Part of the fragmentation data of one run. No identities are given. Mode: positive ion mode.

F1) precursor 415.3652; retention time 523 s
strong (>30%): 151.0784
medium (5-30%): 152.0824 177.0925 191.1101
weak (<5%): 95.0903 111.1208 123.0836 165.0928 173.0970 176.0847 178.0970 192.1128 205.1238 413.3226

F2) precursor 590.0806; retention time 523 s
strong (>30%): 117.0941 157.1256 175.1334 389.2522 393.2072 447.2946 448.2945 498.3130 505.3340 563.3792 567.3303
medium (5-30%): 133.0892 177.1142 509.2939

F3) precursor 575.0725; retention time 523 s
strong (>30%): 117.0941 133.0898 157.1067 175.1366 313.2002 371.2391 389.2501 447.2918 465.2661 505.3324 573.4192
medium (5-30%): 418.7621 523.2980 564.3720

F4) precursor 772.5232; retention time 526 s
strong (>30%): 99.0846 117.0945 157.1082 175.1365 186.1270 233.1753 389.2529 447.2932 477.2704 651.3939 709.4382 767.4789
medium (5-30%): 419.2255 593.3545

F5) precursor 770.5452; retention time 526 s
strong (>30%): 99.0842 117.0948 157.1255 175.1365 186.1266 233.1750 389.2527 447.2915 651.3904 767.4797
medium (5-30%): 87.0482 103.0428 477.2672 535.3092

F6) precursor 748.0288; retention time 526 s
strong (>30%): 117.0947 175.1357 744.8471 745.1801 745.5155 745.8516
medium (5-30%): 157.1067 157.1251 186.1261 233.1769 389.2522 447.2980 665.4053 746.1833

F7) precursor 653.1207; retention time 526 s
strong (>30%): 99.0859 117.0940 133.0891 175.1351 233.1773 389.2539 447.2949 505.3390
medium (5-30%): 166.0945 177.1145 563.3796 583.3364 595.7344 596.0569

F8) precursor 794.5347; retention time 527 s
strong (>30%): 99.0848 103.0429 115.0799 117.0947 157.1244 175.1356 186.1274 233.1780 313.2003 389.2520 447.2959 505.3351 563.3752 753.4569

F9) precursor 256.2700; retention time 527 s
strong (>30%): 69.0737 70.0715 83.0897 84.0854 98.1003 238.2535
medium (5-30%): 239.2562

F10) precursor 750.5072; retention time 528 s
strong (>30%): 117.0942 157.1070 175.1350 186.1265 389.2543 447.2880 491.2834 505.3314 607.3677 665.4087 723.4483 747.4832 747.8196 748.1561

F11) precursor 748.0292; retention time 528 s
strong (>30%): 175.1355 744.8466 745.1804 745.5196 745.8484
medium (5-30%): 99.0843 115.0782 117.0944 233.1782 389.2516 447.2925 505.3301 549.3235 746.1889

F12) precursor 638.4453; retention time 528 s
strong (>30%): 89.0644 117.0950 133.0899 157.1267 175.1353 177.1179 233.1775 371.2408 447.2920 481.2597 505.3427
medium (5-30%): 389.2511 391.2300 506.3381

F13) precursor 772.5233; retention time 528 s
strong (>30%): 117.0945 157.1262 175.1345 389.2529
medium (5-30%): 87.0478 99.0852 115.0807 157.1062 233.1784 447.2917 477.2655 535.3087 563.3782 593.3453

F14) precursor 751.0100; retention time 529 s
strong (>30%): 99.0835 103.0435 117.0949 175.1358 186.1246 233.1781 389.2501 447.2935 549.3214 607.3667 723.4525 747.4808 747.8219 748.1558

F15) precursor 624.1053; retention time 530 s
strong (>30%): 117.0937 622.0301
medium (5-30%): 87.0487 133.0881 175.1364 233.1780 313.2016 389.2519 447.2916 505.3360 520.3195 563.3826 611.3712 621.4103

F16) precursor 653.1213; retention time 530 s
strong (>30%): 87.0473 115.0795 117.0945 133.0886 144.0799 157.1250 175.1381 233.1756 389.2498 447.2943 505.3382 649.4202 649.7548 650.0783

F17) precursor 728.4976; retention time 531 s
strong (>30%): 115.0793 117.0942 157.1063 157.1244 175.1365 186.1248 233.1766 306.2817 389.2221 447.2916 505.2980 505.3331
medium (5-30%): 389.2505 679.4248

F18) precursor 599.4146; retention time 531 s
strong (>30%): 117.0946 596.0593 596.3956 596.7271
medium (5-30%): 99.0840 133.0902 157.1263 313.2001 389.2495 447.2903 505.3351 563.3747 595.3362 597.0679

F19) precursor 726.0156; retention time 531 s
strong (>30%): 115.0792 117.0589 117.0945 157.1259 175.1367 233.1765 389.2166 389.2543 447.2571 447.2927 621.3818 679.4309
medium (5-30%): 99.0834 108.0893

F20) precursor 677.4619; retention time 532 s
strong (>30%): 99.0849 115.0796 117.0965 133.0901 175.1356 447.2912 641.4348 641.9387 674.1025 674.4423 674.7766
medium (5-30%): 505.3311 642.4415 675.1053

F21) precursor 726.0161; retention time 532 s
strong (>30%): 115.0789 117.0583 117.0947 157.1239 175.1344 233.1772 389.2509 447.2911 679.4245
medium (5-30%): 157.1095 313.2033 447.2585 505.2993 699.4807

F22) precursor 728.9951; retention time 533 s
strong (>30%): 117.0946 157.1258 175.1361 233.1770 389.2181 389.2520 447.2927
medium (5-30%): 99.0841 157.1058 505.3290 563.3473 621.3780 679.4266 699.4792

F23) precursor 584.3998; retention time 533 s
strong (>30%): 117.0936 581.3818 581.7179 582.0554 582.3683 582.8703
medium (5-30%): 87.0488 99.0831 133.0881 175.1349 313.2028 389.2526 447.2911 505.3349

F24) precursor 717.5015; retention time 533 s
strong (>30%): 99.0825 117.0943 157.1268 175.1362 233.1772 447.2545 505.3032 679.4172
medium (5-30%): 87.0502 108.0909 115.0781 117.0578 133.0892 563.3416

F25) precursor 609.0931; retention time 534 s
strong (>30%): 117.0947 133.0900 175.1359 313.2004 331.2144 371.2365 389.2516 393.2116 447.2928 448.2965 505.3311 563.3773 567.3353 605.7192

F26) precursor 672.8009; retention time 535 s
strong (>30%): 670.4583 670.9582
medium (5-30%): 87.0482 89.0639 117.0940 133.0898 157.1260 175.1362 177.1162 389.2487 447.2924 669.4434 669.9507 670.7053

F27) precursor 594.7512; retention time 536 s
strong (>30%): 115.0809 117.0936 175.1363 233.1767 313.2020 331.2095 349.1888 371.2456 389.2497 447.2925 505.3363 563.3756 581.3545 592.3803

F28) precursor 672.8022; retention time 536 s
strong (>30%): 117.0949 670.4594 670.9586
medium (5-30%): 99.0864 115.0785 133.0896 157.1257 175.1364 177.1144 233.1782 477.2849 505.3358 669.4415 669.9514

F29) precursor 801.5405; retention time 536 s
strong (>30%): 801.5305
medium (5-30%): 117.0948 157.1250 175.1351 389.2517 767.4769
weak (<5%): 157.1069 186.1256 233.1754 419.2266 447.2955 505.3339 593.3537 651.3951

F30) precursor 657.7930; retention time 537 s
strong (>30%): 87.0490 89.0639 99.0840 115.0794 117.0950 133.0898 175.1357 177.1141 233.1766 363.1985 389.2529 447.2928 505.3338 654.7598

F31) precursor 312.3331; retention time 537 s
strong (>30%): 88.0797 121.0310
medium (5-30%): 108.0494 137.0257 150.0563 196.0636 197.0470

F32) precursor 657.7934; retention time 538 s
strong (>30%): 87.0500 99.0852 115.0786 117.0948 133.0892 157.1250 175.1351 177.1144 233.1768 389.2505 447.2922 505.3304 655.4302
medium (5-30%): 89.0630

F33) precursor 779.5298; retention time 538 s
strong (>30%): 99.0855 115.0806 117.0949 157.1074 175.1357 186.1270 233.1773 389.2536 433.2409 447.2908 491.2843 505.3322 563.3804 665.4127

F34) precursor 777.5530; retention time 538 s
strong (>30%): 87.0477 99.0843 103.0428 115.0790 117.0948 157.1057 157.1245 175.1351 186.1275 233.1758 389.2533 447.2947 505.3345 665.4083

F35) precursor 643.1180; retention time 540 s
strong (>30%): 87.0488 89.0639 99.0847 115.0796 117.0941 133.0902 175.1356 177.1139 233.1765 389.2517 447.2923 505.3367 563.3793 640.4223

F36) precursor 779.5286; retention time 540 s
strong (>30%): 87.0484 99.0845 117.0942 157.1252 175.1361 233.1778 389.2514 447.2960 563.3763 723.4619
medium (5-30%): 186.1285 433.2396 505.3329 665.4119

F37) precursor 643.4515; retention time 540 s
strong (>30%): 87.0488 99.0836 117.0948 133.0898 175.1364 331.2093 389.2492 433.2727 437.2365 447.2952 505.3327 553.3215 621.4159 640.4182

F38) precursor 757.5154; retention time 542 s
strong (>30%): 757.5043
medium (5-30%): 117.0946 175.1353 447.2927 505.3309
weak (<5%): 157.1254 186.1269 389.2528 505.3086 563.3460 563.3698 621.3811 679.4242 737.4703

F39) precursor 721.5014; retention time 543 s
strong (>30%): 89.0642 99.0849 115.0788 117.0945 133.0893 157.1265 175.1363 177.1154 233.1789 721.4910
medium (5-30%): 87.0486 718.2291 718.4987 718.7300

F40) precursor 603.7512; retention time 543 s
strong (>30%): 117.0938 175.1377 447.2959 600.7311 601.0663 601.4026
medium (5-30%): 87.0478 89.0644 115.0775 313.2000 319.1396 389.2587 505.3326 601.7355

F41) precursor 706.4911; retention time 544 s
strong (>30%): 89.0644 115.0790 117.0940 133.0888 157.1250 175.1358 177.1155
medium (5-30%): 87.0480 99.0854 233.1768 393.2112 505.3273 521.3237 639.3928

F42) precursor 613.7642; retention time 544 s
strong (>30%): 99.0843 117.0945 175.1355 223.0671 285.0122 355.0711 356.0709 359.0297 389.2482 447.2914 505.3271 563.3726 611.3892 611.8942

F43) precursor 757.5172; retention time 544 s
strong (>30%): 99.0838 115.0783 117.0941 157.1244 175.1354 186.1273 233.1778 389.2522 447.2954 505.2993 505.3278 563.3604 679.4312 737.4639

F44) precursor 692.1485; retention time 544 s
strong (>30%): 89.0629 99.0834 115.0779 117.0936 133.0892 175.1357 177.1149 233.1778 505.3323
medium (5-30%): 144.0800 157.1264 389.2552 447.2888 563.3757

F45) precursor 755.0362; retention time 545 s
strong (>30%): 99.0849 117.0945 157.1239 175.1356 233.1778 447.2614 447.2919 505.3302 621.4150 679.4228 751.5131 752.1539 752.4927 752.8241

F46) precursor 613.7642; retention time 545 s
strong (>30%): 117.0948 133.0905 175.1359 313.2007 349.1829 355.0706 389.2506 407.2268 447.2917 505.3317 563.3769 581.3474 611.3906 611.8939

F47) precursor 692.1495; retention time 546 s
strong (>30%): 87.0490 115.0788 117.0949 133.0885 175.1364 177.1154 233.1754 447.2893 505.3377 689.1165
medium (5-30%): 89.0652 99.0850 157.1242 389.2470

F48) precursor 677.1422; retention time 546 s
strong (>30%): 87.0477 89.0643 99.0847 115.0786 117.0946 133.0889 175.1352 177.1154 233.1753 389.2487 505.3279 623.3942 674.1165 674.4398

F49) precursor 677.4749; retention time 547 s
strong (>30%): 87.0472 89.0647 99.0840 115.0784 117.0944 133.0898 157.1253 175.1361 177.1149 233.1753
medium (5-30%): 144.0810 447.2927 565.3556 674.4424

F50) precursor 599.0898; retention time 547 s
strong (>30%): 115.0792 117.0954 133.0885 157.1253 175.1371 313.1987 331.2089 363.2010 389.2549 447.2929 505.3394 563.3761 595.3707 596.3929

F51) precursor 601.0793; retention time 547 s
strong (>30%): 117.0937 175.1358 233.1773 305.1592 313.2017 331.2086 363.1998 389.2553 425.2642 447.2952 454.2841 483.3070 505.3310 563.3787

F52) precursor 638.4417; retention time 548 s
strong (>30%): 87.0485 103.0437 115.0794 117.0946 175.1356 233.1768 447.2908 505.3358 635.0825 635.1468 635.4135
medium (5-30%): 389.2474 421.2126 563.3808

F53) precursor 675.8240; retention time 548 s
strong (>30%): 117.0945 133.0901 175.1351 177.1134 233.1771 447.2924 563.3727 673.4312 674.1053
medium (5-30%): 87.0479 115.0792 157.1266 389.2518 505.3326

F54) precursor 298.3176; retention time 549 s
strong (>30%): 85.1066 184.8925

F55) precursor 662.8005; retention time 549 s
strong (>30%): 87.0486 117.0949 133.0903 157.1237 175.1360 177.1163 233.1746 389.2493 447.2894 505.3300 659.4380 659.6969 659.7719 659.9429

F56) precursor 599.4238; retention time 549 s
strong (>30%): 117.0930 133.0900 175.1340 233.1788 331.2121 371.2427 389.2509 447.2950 454.2852 505.3342 563.3776 595.3670 596.0569 596.3773

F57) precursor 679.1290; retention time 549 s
strong (>30%): 87.0480 89.0639 117.0947 133.0867 157.1258 175.1354 177.1142 233.1773 389.2505 447.2932 505.3311 563.3754 621.4165 677.4138

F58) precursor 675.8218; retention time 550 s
strong (>30%): 89.0646 117.0943 133.0889 157.1254 175.1362 233.1765 389.2486 447.2935 505.3341 563.3779 673.4323 673.7703 674.1080
medium (5-30%): 177.1138

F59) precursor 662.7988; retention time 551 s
strong (>30%): 89.0641 99.0852 115.0798 117.0950 133.0891 175.1361 233.1812 389.2515 447.2910 505.3350 563.3782 659.4423 659.6938 659.9449

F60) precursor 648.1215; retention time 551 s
strong (>30%): 115.0789 117.0942 133.0892 175.1356 233.1749 505.3327
medium (5-30%): 87.0478 89.0635 99.0848 157.1255 389.2460 447.2930 449.2730 477.3014

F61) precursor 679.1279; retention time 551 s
strong (>30%): 99.0854 115.0797 117.0948 133.0893 144.0801 157.1254 175.1354 233.1747 389.2529 447.2932 481.2600 505.3333 563.3732 655.3875

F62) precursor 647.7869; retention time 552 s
strong (>30%): 89.0649 99.0844 115.0790 117.0945 133.0896 157.1257 175.1363 177.1164 233.1758 389.2505 447.2906 505.3327 563.3770
medium (5-30%): 621.4152

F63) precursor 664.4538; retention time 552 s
strong (>30%): 87.0490 99.0841 117.0942 133.0903 175.1355 233.1783 389.2523 433.2648 447.2925 491.3131 505.3348 549.3488 563.3799 621.4177

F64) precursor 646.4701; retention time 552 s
strong (>30%): 99.0849 115.0795 117.0949 133.0894 157.1254 175.1356 233.1785 389.2530 393.2110 447.2904 505.3369 563.3767 643.4142 644.4140

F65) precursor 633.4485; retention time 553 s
strong (>30%): 87.0490 117.0951 175.1364 389.2493 447.2940 477.3039 505.3304 631.9053
medium (5-30%): 89.0653 115.0787 133.0896 157.1257 177.1157 233.1760

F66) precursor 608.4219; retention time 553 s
strong (>30%): 87.0497 103.0426 115.0786 117.0948 175.1361 233.1795 333.1572 389.2538 447.2974 449.2407 505.3367 563.3734 605.3972 605.7396

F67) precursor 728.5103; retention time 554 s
strong (>30%): 99.0846 115.0795 117.0946 133.0886 157.1248 175.1358 186.1271 233.1764 389.2499 447.2909 505.3344 563.3771 621.4171 679.4633

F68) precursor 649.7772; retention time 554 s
strong (>30%): 115.0788 117.0948 157.1259 175.1351 177.1162 233.1770 331.2126 389.2509 393.2111 447.2912 505.3325 563.3769 621.4205 625.3780

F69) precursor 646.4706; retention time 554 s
strong (>30%): 117.0951 175.1360 389.2528 393.2083 447.2929 505.3360 563.3749 621.4183 625.3744 644.0865 644.4207 644.7554
medium (5-30%): 115.0791 313.1996

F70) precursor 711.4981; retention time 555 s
strong (>30%): 87.0484 89.0647 99.0842 115.0785 117.0942 133.0887 157.1251 175.1357 177.1163 233.1764 708.4590
medium (5-30%): 447.2881 681.4371 708.1311

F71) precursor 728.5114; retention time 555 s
strong (>30%): 87.0489 99.0850 117.0950 157.1255 175.1362 177.1166 186.1286 233.1765 389.2513 447.2936 505.3352 563.3776 621.4185 679.4586

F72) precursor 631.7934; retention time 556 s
strong (>30%): 87.0481 115.0788 117.0945 133.0896 175.1359 313.1989 349.1833 389.2504 447.2916 505.3306 563.3725 629.4080 629.7448 630.0881

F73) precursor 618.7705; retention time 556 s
strong (>30%): 115.0781 117.0946 133.0880 157.1255 175.1347 389.2523 433.2794 447.2996 505.3370 563.3764 595.3728
medium (5-30%): 99.0851 512.3289 537.3276

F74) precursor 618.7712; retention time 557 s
strong (>30%): 117.0940 133.0895 157.1267 175.1363 305.1608 313.2011 363.1994 389.2511 425.2633 447.2938 505.3348 563.3771 595.3673 615.4034

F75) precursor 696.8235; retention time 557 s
strong (>30%): 87.0486 89.0644 99.0846 115.0783 117.0940 133.0898 157.1250 175.1351 177.1143 233.1778 447.2869 505.3305 693.7852
medium (5-30%): 347.2076

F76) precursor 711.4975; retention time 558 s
strong (>30%): 115.0786 117.0951 133.0890 175.1347 233.1775 707.7891 708.1273 708.4626
medium (5-30%): 87.0479 99.0851 157.1257 177.1141 447.2879 477.2975

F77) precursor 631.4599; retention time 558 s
strong (>30%): 629.4113 629.7444
medium (5-30%): 99.0846 115.0788 117.0943 175.1362 313.2020 349.1843 389.2519 447.2933 505.3290 563.3723 581.3484 621.4170

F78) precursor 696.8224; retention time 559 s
strong (>30%): 87.0483 99.0847 115.0788 117.0941 133.0894 157.1240 175.1354 177.1146 233.1759 447.2919 505.3351 693.4561
medium (5-30%): 89.0637 433.2761

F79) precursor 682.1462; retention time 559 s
strong (>30%): 89.0634 99.0838 115.0784 117.0945 133.0893 157.1240 175.1365 177.1149 233.1773 651.4310 679.1153 679.4571 679.6927 680.4510

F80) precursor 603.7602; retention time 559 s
strong (>30%): 89.0646 117.0949 133.0899 175.1352 233.1742 331.2106 377.2186 389.2513 435.2560 447.2931 505.3314 563.3740
medium (5-30%): 151.0896 551.3377

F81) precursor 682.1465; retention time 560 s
strong (>30%): 89.0631 99.0844 117.0940 133.0898 157.1249 175.1358 177.1140 233.1769 389.2495 447.2904 679.4484
medium (5-30%): 87.0484 115.0801 505.3327

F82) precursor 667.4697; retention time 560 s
strong (>30%): 87.0490 115.0789 117.0945 133.0890 157.1252 175.1345 177.1158 233.1777 447.2895 623.4022 637.4151 664.1016 664.4385 664.7714

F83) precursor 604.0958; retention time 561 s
strong (>30%): 87.0487 117.0942 175.1363 313.1982 319.1741 389.2524 432.2673 447.2923 461.2894 505.3349 551.3380 563.3752
medium (5-30%): 115.0785 233.1757

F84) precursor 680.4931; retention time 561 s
strong (>30%): 99.0848 117.0952 157.1267 175.1349 177.1172 233.1770 389.2511 447.2917 505.3299 549.3479 563.3792 678.1069 678.4388 678.7822

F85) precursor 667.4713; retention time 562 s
strong (>30%): 87.0488 99.0840 115.0790 117.0948 133.0896 157.1250 175.1357 177.1156 233.1771 389.2445 447.2910 505.3297 664.1062 664.4348

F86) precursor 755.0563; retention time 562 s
strong (>30%): 117.0948 157.1253 175.1362 186.1274 233.1773 389.2518 447.2937 505.3342 563.3782 621.4182 679.4597
medium (5-30%): 99.0848 115.0779 737.5042

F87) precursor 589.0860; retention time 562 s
strong (>30%): 117.0947 175.1368 313.2009 331.2069 371.2437 389.2513 391.2329 447.2956 449.2690 505.3396 507.3149 565.3646 585.7208 587.5511

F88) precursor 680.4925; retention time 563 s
strong (>30%): 117.0950 175.1359 389.2541 447.2926 505.3355 678.1086 678.4458 678.7806
medium (5-30%): 99.0850 133.0903 437.2359 563.3726 621.4159 677.4124

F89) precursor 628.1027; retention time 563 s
strong (>30%): 99.0855 115.0795 117.0951 157.1262 175.1354 233.1780 331.2111 333.1527 389.2477 447.2914 505.3327 563.3804 624.7405 625.0776

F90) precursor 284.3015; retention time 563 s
strong (>30%): 69.0767 83.0901 84.0849 98.1009 266.2833

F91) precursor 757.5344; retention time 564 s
strong (>30%): 99.0843 117.0946 157.1080 157.1253 175.1360 186.1269 233.1767 389.2524 447.2932 505.3353 563.3777 621.4208 679.4647 737.5028

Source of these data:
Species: Mus musculus
Instrument: impact
This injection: time: day 3 post-infection; material: feces; infection phase: post; treatment: Trypanosoma cruzi infection (CL+Luc); health: Chagas disease (infected); method: LC-MS C18 positive ESI, maXis Impact; extract: 50% methanol; latitude and longitude as deposited: 32.84 N, 117.26 W
